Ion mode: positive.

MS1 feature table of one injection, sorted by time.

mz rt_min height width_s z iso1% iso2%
753.416 17.18 4.7e1 4 - - -
651.664 17.18 4.7e1 6 - - -
716.687 17.18 3.6e1 6 - - -
575.407 17.18 3.4e1 9 - - -
691.694 17.18 3.1e1 5 - - -
754.432 17.18 2.9e1 5 - - -
744.740 17.18 2.7e1 6 - - -
313.233 17.18 2.1e1 4 - - -
877.837 17.18 2.1e1 4 - - -
438.395 17.18 1.8e1 5 - - -
619.588 17.19 6.6e1 7 - - -
753.439 17.19 6.0e1 6 - - -
549.516 17.19 5.5e1 19 - - -
721.519 17.19 2.6e1 6 - - -
640.575 17.19 2.4e1 6 - - -
701.705 17.19 2.3e1 3 - - -
555.443 17.19 1.8e1 4 - - -
614.562 17.20 6.2e1 12 - - -
642.589 17.20 5.6e1 8 - - -
1083.768 17.20 5.6e1 3 1 65 -
563.536 17.20 5.0e1 6 - - -
700.676 17.20 5.0e1 3 - - -
589.551 17.20 4.4e1 6 - - -
679.678 17.20 3.3e1 5 - - -
906.811 17.20 3.1e1 10 - - -
537.913 17.20 2.9e1 6 - - -
431.920 17.20 1.5e1 4 - - -
751.513 17.21 6.4e1 8 - - -
422.340 17.21 5.8e1 5 - - -
684.635 17.21 5.0e1 9 - - -
569.579 17.21 4.6e1 3 - - -
575.536 17.21 3.9e1 10 - - -
518.473 17.21 3.8e1 8 - - -
605.901 17.21 3.3e1 8 - - -
736.545 17.21 3.3e1 5 - - -
528.545 17.21 3.3e1 8 - - -
478.430 17.21 2.9e1 4 - - -
766.730 17.21 2.5e1 7 - - -
501.408 17.21 2.1e1 3 - - -
444.341 17.21 2.1e1 7 - - -
690.682 17.22 6.6e1 12 - - -
531.387 17.22 6.1e1 3 - - -
714.678 17.22 3.2e1 5 - - -
147.932 17.22 1.6e1 4 - - -
111.017 17.22 1.2e1 4 - - -
597.597 17.23 4.8e1 9 - - -
611.633 17.23 4.6e1 6 - - -
326.877 17.23 3.1e1 16 - - -
452.419 17.23 3.0e1 12 - - -
468.450 17.23 2.8e1 5 - - -
490.441 17.23 2.7e1 3 - - -
369.287 17.23 1.9e1 7 - - -
592.798 17.23 1.2e1 5 - - -
635.628 17.23 6.3e1 9 - - -
686.665 17.23 5.7e1 3 - - -
647.619 17.23 5.1e1 4 - - -
637.643 17.23 5.0e1 2 - - -
702.683 17.23 4.4e1 8 - - -
667.688 17.23 3.1e1 9 - - -
599.539 17.23 2.9e1 5 - - -
186.152 17.23 1.8e1 4 - - -
356.290 17.23 1.3e1 4 - - -
633.609 17.24 6.5e1 28 - - -
628.580 17.24 5.5e1 8 - - -
506.467 17.24 5.4e1 8 1 45 -
603.551 17.24 4.1e1 5 - - -
542.553 17.24 3.8e1 5 - - -
619.443 17.24 2.4e1 3 - - -
619.599 17.25 6.7e1 3 - - -
338.342 17.25 6.3e1 17 - - -
770.839 17.25 5.8e1 5 - - -
563.526 17.25 5.3e1 7 - - -
570.476 17.25 4.8e1 6 - - -
698.675 17.25 4.6e1 6 - - -
587.528 17.25 3.9e1 16 - - -
484.483 17.25 3.4e1 4 - - -
427.303 17.25 2.1e1 5 - - -
505.459 17.25 1.6e1 4 - - -
634.871 17.26 6.9e1 6 - - -
702.862 17.26 6.8e1 11 - - -
605.577 17.26 6.6e1 42 - - -
512.512 17.26 5.9e1 5 - - -
146.981 17.26 4.8e1 29 - - -
525.512 17.26 4.8e1 7 - - -
838.834 17.26 4.5e1 18 - - -
523.490 17.26 3.8e1 12 - - -
530.465 17.26 3.1e1 6 - - -
707.723 17.26 2.0e1 4 - - -
649.647 17.27 6.2e1 10 - - -
601.546 17.27 4.4e1 6 - - -
631.596 17.27 4.3e1 9 - - -
677.666 17.27 4.3e1 5 - - -
575.418 17.27 4.1e1 10 - - -
541.553 17.27 3.6e1 13 - - -
906.822 17.27 3.0e1 3 - - -
728.697 17.27 2.5e1 8 - - -
532.379 17.27 2.1e1 4 - - -
1013.817 17.27 1.3e1 4 - - -
546.504 17.28 6.3e1 13 - - -
600.546 17.28 5.8e1 11 - - -
